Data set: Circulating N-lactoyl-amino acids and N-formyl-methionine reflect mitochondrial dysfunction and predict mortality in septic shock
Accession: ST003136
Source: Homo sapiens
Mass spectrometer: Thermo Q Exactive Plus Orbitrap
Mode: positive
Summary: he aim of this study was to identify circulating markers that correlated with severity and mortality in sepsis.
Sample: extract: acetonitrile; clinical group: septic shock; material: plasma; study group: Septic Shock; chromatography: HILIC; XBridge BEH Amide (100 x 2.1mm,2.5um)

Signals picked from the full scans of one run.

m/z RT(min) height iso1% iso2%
255.047 7.03 1.2e5 - -
211.069 7.03 6.3e4 - -
315.186 7.05 1.2e6 6 -
291.155 7.05 4.3e5 13 -
571.069 7.05 1.7e5 21 -
297.175 7.05 1.7e5 - -
257.074 7.05 1.6e5 - -
219.134 7.05 1.3e5 - -
314.182 7.05 8.6e4 - -
331.147 7.05 8.5e4 - -
157.074 7.05 8.0e4 - -
291.131 7.05 7.6e4 - -
324.165 7.05 7.3e4 - -
192.106 7.05 7.2e4 - -
242.030 7.05 6.8e4 - -
716.725 7.05 6.3e4 54 -
198.037 7.05 5.8e4 - -
178.090 7.05 5.6e4 - -
158.081 7.05 5.4e4 - -
108.056 7.05 5.2e4 - -
255.134 7.05 4.5e4 - -
284.995 7.07 3.1e5 - -
593.050 7.07 1.1e5 - -
306.977 7.07 1.0e5 - -
577.086 7.07 7.4e4 - -
615.033 7.07 5.6e4 - -
300.969 7.07 5.1e4 - -
586.033 7.07 4.7e4 - -
75.055 7.09 5.3e5 - -
359.124 7.09 1.4e5 - -
322.077 7.09 9.6e4 - -
280.984 7.09 7.7e4 - -
318.130 7.09 5.7e4 - -
278.987 7.11 6.7e5 - -
194.103 7.11 6.9e4 - -
147.005 7.13 4.3e4 - -
233.150 7.15 2.1e5 - -
151.984 7.15 7.3e4 - -
204.134 7.17 4.2e5 8 -
192.033 7.17 3.5e5 - -
223.075 7.17 2.6e5 - -
225.124 7.17 1.6e5 - -
120.011 7.17 1.4e5 - -
245.057 7.17 6.5e4 - -
736.714 7.17 5.1e4 62 -
724.723 7.19 1.2e6 73 -
120.066 7.19 5.0e5 - -
193.010 7.19 3.2e5 - -
133.061 7.19 2.9e5 8 -
367.991 7.19 1.9e5 - -
302.135 7.19 1.7e5 12 -
166.086 7.19 1.4e5 - -
148.061 7.19 1.4e5 - -
132.102 7.19 1.1e5 - -
146.027 7.19 9.0e4 - -
226.116 7.19 7.8e4 - -
150.058 7.19 7.1e4 - -
122.027 7.19 6.3e4 - -
224.113 7.19 5.9e4 - -
735.714 7.19 5.7e4 61 -
78.046 7.19 5.3e4 - -
242.090 7.19 4.9e4 - -
80.523 7.19 4.5e4 - -
261.031 7.19 4.3e4 - -
279.991 7.19 4.2e4 - -
196.010 7.21 6.7e5 6 9
102.055 7.21 3.1e5 - -
182.081 7.21 1.9e5 - -
106.050 7.21 1.3e5 - -
177.999 7.21 7.8e4 - -
289.071 7.21 5.0e4 - -
109.060 7.24 2.5e5 - -
93.065 7.24 2.3e5 - -
90.055 7.24 2.2e5 - -
370.074 7.24 1.4e5 14 -
136.076 7.24 7.2e4 - -
76.039 7.24 7.1e4 - -
120.081 7.24 7.0e4 - -
281.049 7.24 6.8e4 - -
111.075 7.24 6.3e4 - -
298.137 7.26 5.9e4 - -
184.073 7.30 5.2e5 - -
290.171 7.30 3.9e5 14 -
318.177 7.30 7.0e4 - -
80.050 7.32 3.4e5 - -
155.043 7.32 6.5e4 - -
156.071 7.32 5.7e4 - -
110.071 7.34 1.1e6 - -
157.080 7.34 4.7e5 - -
104.071 7.34 3.7e5 5 -
258.980 7.34 1.3e5 - -
427.095 7.34 5.8e4 - -
304.162 7.36 1.0e6 11 -
169.058 7.36 2.1e5 - -
375.099 7.36 7.9e4 - -
98.071 7.36 7.6e4 - -
288.088 7.36 4.5e4 - -
178.059 7.38 1.0e5 - -
290.146 7.38 8.0e4 - -
288.167 7.38 5.8e4 - -
263.160 7.38 5.7e4 - -
156.072 7.38 4.6e4 - -
279.155 7.40 1.6e5 12 -
276.156 7.45 4.0e5 12 -
262.140 7.45 9.1e4 - -
430.162 7.45 8.7e4 - -
386.124 7.45 4.9e4 - -
446.136 7.45 4.6e4 - -
185.033 7.47 8.2e4 - -
280.962 7.47 4.9e4 - -
315.095 7.47 4.6e4 - -
172.108 7.53 1.3e5 - -
204.148 7.55 4.8e5 5 -
158.129 7.55 1.8e5 - -
389.973 7.55 1.2e5 - -
188.116 7.55 1.1e5 - -
252.972 7.55 9.6e4 - -
375.224 7.55 9.6e4 - -
164.074 7.55 7.1e4 - -
71.060 7.55 7.0e4 - -
70.065 7.57 9.0e4 - -
225.132 7.57 4.9e4 - -
203.135 7.59 5.3e4 - -
236.998 7.61 4.6e5 - -
399.145 7.61 3.4e5 16 -
214.032 7.61 8.9e4 - -
244.166 7.61 7.3e4 - -
203.053 7.61 6.7e4 - -
164.921 7.61 6.1e4 - -
78.956 7.61 5.3e4 - -
184.920 7.61 5.2e4 - -
242.642 7.68 9.0e4 - -
168.946 7.70 9.4e4 - -
142.939 7.70 6.2e4 - -
356.957 7.70 5.5e4 - -
457.022 7.70 5.2e4 - -
274.954 7.70 4.5e4 - -
128.954 7.72 1.2e6 - -
164.930 7.72 4.5e5 - -
144.928 7.72 3.8e5 - -
180.904 7.72 1.4e5 - -
234.918 7.72 6.8e4 - -
186.912 7.74 1.1e5 - -
313.121 7.74 5.0e4 - -
233.150 7.74 4.7e4 - -
156.072 7.74 4.3e4 - -
228.146 7.81 5.3e4 - -
188.140 7.83 1.6e5 - -
279.686 7.83 5.3e4 - -
263.056 7.83 5.1e4 - -
142.948 7.85 6.3e5 - -
160.902 7.85 5.1e4 - -
339.038 7.87 1.0e5 - -
239.002 7.87 9.3e4 - -
128.954 7.89 1.1e6 - -
221.150 7.89 2.8e5 9 -
262.907 7.89 9.3e4 - -
220.926 7.91 1.5e5 - -
242.907 7.91 6.0e4 - -
361.020 7.91 6.0e4 - -
293.171 7.91 5.6e4 - -
204.134 7.93 1.1e5 - -
144.113 7.96 2.4e5 - -
115.087 7.98 6.5e5 - -
88.076 7.98 4.9e5 - -
127.098 7.98 2.2e5 - -
190.132 7.98 2.1e5 - -
174.124 7.98 9.4e4 - -
211.117 7.98 8.7e4 - -
70.065 8.00 3.4e5 - -
205.155 8.02 1.1e6 - -
158.092 8.02 6.2e5 - -
74.097 8.02 3.7e5 7 -
175.102 8.02 1.1e5 - -
175.041 8.04 2.0e5 - -
157.108 8.04 1.3e5 - -
141.114 8.04 7.5e4 - -
520.121 8.04 6.5e4 - -
241.064 8.04 5.8e4 - -
128.082 8.04 5.1e4 - -
219.083 8.06 5.3e5 7 -
295.078 8.06 1.5e5 - -
179.090 8.06 1.1e5 - -
148.108 8.06 7.2e4 - -
173.103 8.06 6.6e4 - -
389.128 8.06 5.4e4 - -
411.110 8.06 5.2e4 - -
217.053 8.06 4.9e4 - -
371.212 8.08 2.8e5 - -
100.112 8.08 2.3e5 - -
155.079 8.08 1.9e5 - -
177.061 8.08 1.5e5 - -
100.076 8.08 1.5e5 - -
235.057 8.08 1.5e5 - -
173.862 8.08 1.1e5 - -
176.390 8.08 1.1e5 - -
206.158 8.08 1.1e5 - -
393.194 8.08 8.2e4 - -
333.034 8.08 5.6e4 - -
491.168 8.08 5.3e4 - -
